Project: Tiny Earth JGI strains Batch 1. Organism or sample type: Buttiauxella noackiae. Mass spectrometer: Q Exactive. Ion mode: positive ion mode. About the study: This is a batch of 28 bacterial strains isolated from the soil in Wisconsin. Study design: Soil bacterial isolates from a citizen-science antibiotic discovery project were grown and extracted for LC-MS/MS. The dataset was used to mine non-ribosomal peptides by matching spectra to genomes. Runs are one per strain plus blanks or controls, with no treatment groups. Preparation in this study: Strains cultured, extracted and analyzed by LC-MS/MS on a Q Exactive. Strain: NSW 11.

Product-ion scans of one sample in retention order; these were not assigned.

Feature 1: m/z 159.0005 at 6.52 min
Ion m/z: 70.067; 72.083; 84.083; 86.099; 98.978; 101.011; 116.073; 116.989; 129.105; 132.961; 143.121; 148.063; 149.026; 159.000
relative abundance: 29.0; 13.8; 5.4; 19.6; 100.0; 4.8; 9.3; 15.3; 8.3; 11.0; 14.7; 5.3; 9.9; 9.8

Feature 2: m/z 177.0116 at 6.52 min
Ion m/z: 70.067; 72.083; 84.083; 86.099; 98.978; 104.055; 116.073; 116.988; 129.105; 132.961; 143.121; 149.026; 169.079; 170.083
relative abundance: 51.3; 21.5; 8.9; 28.3; 100.0; 6.5; 12.3; 14.0; 10.5; 11.9; 18.5; 9.7; 69.1; 7.8

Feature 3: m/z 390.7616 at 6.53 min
Ion m/z: 70.067; 72.083; 84.047; 84.083; 86.099; 110.074; 116.073; 120.084; 129.105; 136.079; 147.080; 229.160; 244.134; 244.171
relative abundance: 100.0; 15.9; 9.4; 28.8; 21.0; 21.2; 7.8; 8.0; 21.9; 5.5; 6.1; 17.6; 38.5; 8.8

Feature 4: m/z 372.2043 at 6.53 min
Ion m/z: 70.067; 72.083; 84.047; 84.083; 86.099; 110.074; 116.073; 120.084; 129.105; 136.079; 147.080; 229.160; 244.134; 244.170
relative abundance: 100.0; 18.2; 9.6; 27.6; 22.7; 18.6; 7.6; 8.4; 22.2; 6.1; 6.2; 20.0; 40.0; 9.0

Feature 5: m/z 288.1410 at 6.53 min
Ion m/z: 70.067; 72.083; 84.047; 84.083; 86.099; 104.056; 110.074; 116.073; 120.084; 129.105; 143.121; 229.160; 244.134; 244.171
relative abundance: 100.0; 27.9; 10.0; 24.5; 29.7; 8.9; 12.5; 11.5; 8.9; 19.7; 19.5; 13.8; 24.8; 8.5

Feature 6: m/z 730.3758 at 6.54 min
Ion m/z: 70.067; 72.083; 84.083; 86.099; 129.105; 136.079; 147.080; 226.124; 227.108; 233.134; 244.135; 245.138; 261.129; 504.257
relative abundance: 100.0; 5.8; 6.6; 7.4; 6.0; 6.5; 26.0; 8.4; 6.5; 14.0; 97.1; 10.2; 6.7; 10.0

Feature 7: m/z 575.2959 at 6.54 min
Ion m/z: 70.067; 72.083; 84.083; 86.099; 110.074; 129.105; 136.079; 147.080; 229.160; 233.134; 244.135; 245.138; 261.129; 504.256
relative abundance: 93.3; 6.6; 10.7; 9.8; 10.1; 10.5; 6.9; 22.8; 14.0; 11.3; 100.0; 11.8; 6.9; 11.1

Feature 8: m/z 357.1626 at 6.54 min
Ion m/z: 56.052; 70.067; 72.083; 84.047; 84.083; 86.099; 104.056; 110.074; 116.074; 120.084; 129.105; 143.121; 229.160; 244.134
relative abundance: 6.2; 100.0; 22.6; 9.7; 24.4; 21.3; 6.6; 14.8; 7.2; 6.5; 16.7; 7.8; 10.7; 28.8

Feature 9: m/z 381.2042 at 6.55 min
Ion m/z: 70.067; 72.083; 84.047; 84.083; 86.099; 110.074; 116.073; 120.084; 129.105; 136.079; 147.080; 229.160; 244.134; 244.170
relative abundance: 100.0; 17.7; 8.5; 25.2; 19.7; 17.8; 7.5; 7.5; 20.1; 6.2; 7.9; 18.5; 52.1; 7.9

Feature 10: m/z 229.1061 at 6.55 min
Ion m/z: 70.067; 72.083; 84.083; 86.099; 98.978; 104.056; 116.074; 129.105; 143.121; 171.117; 181.101; 182.105; 197.133; 211.149
relative abundance: 52.0; 18.6; 8.1; 17.9; 5.7; 6.7; 9.0; 10.0; 25.1; 7.8; 100.0; 9.3; 13.1; 15.1

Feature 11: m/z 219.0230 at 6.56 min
Ion m/z: 70.067; 72.083; 84.083; 86.099; 98.978; 116.073; 125.074; 129.105; 143.121; 171.116; 181.101; 182.104; 197.133; 211.148
relative abundance: 48.5; 19.5; 7.2; 17.7; 7.0; 7.4; 5.8; 7.2; 25.6; 8.3; 100.0; 12.2; 8.1; 10.2

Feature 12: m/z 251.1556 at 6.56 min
Ion m/z: 70.067; 72.083; 84.047; 84.083; 86.099; 104.056; 116.073; 129.105; 143.121; 171.117; 181.101; 182.105; 229.160; 244.134
relative abundance: 85.6; 30.3; 9.5; 14.9; 26.0; 10.1; 12.8; 13.7; 37.0; 11.4; 100.0; 9.2; 12.7; 36.2
